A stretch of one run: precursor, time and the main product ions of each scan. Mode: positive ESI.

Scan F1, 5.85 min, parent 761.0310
125.0009 | 4.6
184.0744 | 66.2
478.3321 | 3.9
502.5012 | 3.4
524.3242 | 8.5
597.4853 | 3.7
598.5391 | 2.8
632.9136 | 3.9
682.4590 | 16.0
703.5722 | 8.5
756.5469 | 10.5
756.5705 | 5.6
761.0394 | 100.0

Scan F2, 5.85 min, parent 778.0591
184.0734 | 74.7
184.0901 | 17.6
719.4580 | 16.7
737.0082 | 4.2
756.5529 | 100.0

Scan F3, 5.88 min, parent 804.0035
146.9826 | 5.2
184.0739 | 100.0
185.0774 | 10.1
620.4592 | 7.3
620.4930 | 11.7
621.4730 | 28.8
744.4809 | 12.8
744.5579 | 14.4
745.5483 | 57.0
773.5350 | 4.9
774.0256 | 4.9
782.5764 | 17.0
783.5797 | 19.2
801.5411 | 13.3

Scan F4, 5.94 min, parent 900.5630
184.0731 | 14.4
706.5359 | 100.0
900.5686 | 25.8

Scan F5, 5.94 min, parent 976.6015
184.0729 | 12.2
782.5674 | 100.0
976.5950 | 23.2

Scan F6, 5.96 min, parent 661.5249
264.2677 | 11.4
280.2631 | 5.6
502.4990 | 39.1
520.5069 | 100.0
600.4750 | 4.3
643.5159 | 8.3
661.5273 | 56.6

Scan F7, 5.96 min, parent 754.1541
184.0725 | 26.6
478.3375 | 29.6
500.3099 | 80.2
528.5060 | 41.5
547.5281 | 27.4
569.5070 | 41.1
570.5156 | 92.3
597.4874 | 65.5
598.4899 | 59.7
599.4922 | 37.3
604.3782 | 24.3
692.4965 | 37.1
693.5056 | 37.9
694.5069 | 100.0
695.4669 | 24.5
728.5061 | 24.8
732.5132 | 40.1
752.5826 | 61.1

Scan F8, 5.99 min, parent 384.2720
104.1110 | 3.3
109.1079 | 2.3
118.9207 | 20.2
135.9228 | 5.1
136.9295 | 2.6
162.9456 | 26.5
162.9591 | 11.1
222.0214 | 9.7
240.0269 | 5.1
262.2547 | 16.5
375.2681 | 50.1
384.2749 | 100.0

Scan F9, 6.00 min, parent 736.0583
125.0015 | 10.4
184.0733 | 100.0
185.0775 | 15.9
186.0767 | 10.9
187.0815 | 4.2
682.4401 | 4.3
732.5535 | 25.6
736.0621 | 26.2

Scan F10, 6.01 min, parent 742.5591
125.0005 | 1.2
184.0734 | 17.2
184.0981 | 2.4
185.0742 | 2.2
476.3193 | 0.8
534.5219 | 2.5
546.5191 | 2.5
557.4873 | 3.3
600.5158 | 4.3
601.4886 | 3.0
601.5114 | 14.6
713.0168 | 1.9
733.5515 | 3.8
742.5588 | 100.0

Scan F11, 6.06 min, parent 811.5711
184.0733 | 100.0
185.0765 | 41.7
186.0778 | 36.5
187.0827 | 7.3
626.5146 | 4.7
809.0090 | 9.6

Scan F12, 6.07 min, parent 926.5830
184.0735 | 13.2
732.5516 | 100.0
926.5819 | 18.4

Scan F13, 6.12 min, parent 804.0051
86.0998 | 5.4
124.9997 | 5.0
184.0743 | 100.0
185.0787 | 19.8
732.6140 | 9.7
782.5613 | 36.3
782.5841 | 11.5
783.5724 | 25.6
784.5697 | 15.4

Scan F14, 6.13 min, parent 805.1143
146.9814 | 7.7
184.0723 | 45.1
313.2729 | 4.2
441.2494 | 5.0
599.5192 | 7.3
621.4832 | 100.0
745.4819 | 59.1
746.4783 | 10.8
781.5696 | 4.4
782.5699 | 9.3
783.5721 | 12.4

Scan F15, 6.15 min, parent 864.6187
184.0683 | 7.2
184.0779 | 10.0
522.5251 | 22.5
526.3231 | 22.5
540.5234 | 17.1
540.5463 | 17.1
540.5775 | 11.4
560.3196 | 5.8
806.5624 | 100.0
864.6266 | 45.8

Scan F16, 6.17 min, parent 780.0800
125.0003 | 24.9
166.0617 | 8.9
184.0735 | 100.0
478.3201 | 5.5
496.3398 | 6.8
502.3298 | 6.0
575.5194 | 8.1
758.5660 | 67.6
759.5491 | 7.4
759.5889 | 13.3
760.5751 | 9.6

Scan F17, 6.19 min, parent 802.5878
86.0974 | 1.4
184.0727 | 32.8
478.3217 | 8.5
526.3278 | 2.2
802.5986 | 100.0

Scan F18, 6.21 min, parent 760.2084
125.0004 | 5.8
184.0737 | 100.0
185.0762 | 15.9

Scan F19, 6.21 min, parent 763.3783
124.9984 | 10.5
184.0737 | 100.0
185.0776 | 55.0
186.0765 | 67.1
187.0845 | 38.7
187.0911 | 21.5
188.0802 | 12.9
504.3331 | 28.3

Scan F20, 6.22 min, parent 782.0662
124.9993 | 4.9
184.0741 | 100.0
598.4977 | 6.8
721.5094 | 6.4
722.4760 | 4.6
780.0922 | 8.5

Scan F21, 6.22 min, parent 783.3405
125.0004 | 5.2
184.0735 | 100.0
185.0766 | 5.7

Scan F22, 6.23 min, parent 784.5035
184.0735 | 100.0
185.0763 | 27.9
186.0774 | 9.7
782.0862 | 4.6

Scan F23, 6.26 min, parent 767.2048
184.0732 | 20.3
625.5105 | 14.3
758.5676 | 100.0

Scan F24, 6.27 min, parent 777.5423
184.0718 | 1.0
419.2514 | 1.2
443.2529 | 1.7
478.2635 | 1.5
478.3283 | 15.0
490.2889 | 2.1
502.3278 | 14.7
502.3608 | 1.0
509.2932 | 0.9
521.3170 | 2.1
575.5005 | 7.2
636.5186 | 1.0
637.4218 | 1.1
649.4241 | 6.1
664.2719 | 2.1
737.4435 | 2.9
775.0920 | 1.1
777.5444 | 100.0

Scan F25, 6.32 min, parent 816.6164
184.0738 | 38.2
758.5684 | 100.0

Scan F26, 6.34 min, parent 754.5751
125.0024 | 2.7
184.0730 | 55.2
313.2727 | 2.6
582.5444 | 12.2
599.4962 | 11.0
613.5204 | 4.2
746.5607 | 4.0
754.5698 | 100.0

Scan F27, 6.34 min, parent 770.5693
184.0741 | 21.4
579.5364 | 5.3
580.5335 | 15.7
581.5392 | 46.9
629.5068 | 2.2
753.5548 | 9.2
770.5656 | 100.0

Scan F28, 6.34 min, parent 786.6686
184.0737 | 100.0
185.0765 | 39.6
186.0780 | 16.2
784.0886 | 11.0

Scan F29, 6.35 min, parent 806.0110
125.0015 | 6.4
184.0744 | 100.0
185.0769 | 43.0
186.0790 | 23.5
746.5632 | 9.6
747.5218 | 4.1
747.5734 | 30.1
784.5964 | 4.9
785.5925 | 30.7
786.5897 | 40.2
786.6216 | 5.6

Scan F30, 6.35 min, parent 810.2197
125.0005 | 4.7
184.0734 | 100.0
185.0762 | 16.1

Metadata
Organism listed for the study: Homo sapiens/Rattus norvegicus
Study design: Plasma from obese breast cancer survivors in a clinical weight loss study (low carbohydrate or low fat diet) was profiled by LC-MS, alongside rat plasma and mammary fat pad tissue from a parallel weight loss model.
Method: QTOF positive mode
Study: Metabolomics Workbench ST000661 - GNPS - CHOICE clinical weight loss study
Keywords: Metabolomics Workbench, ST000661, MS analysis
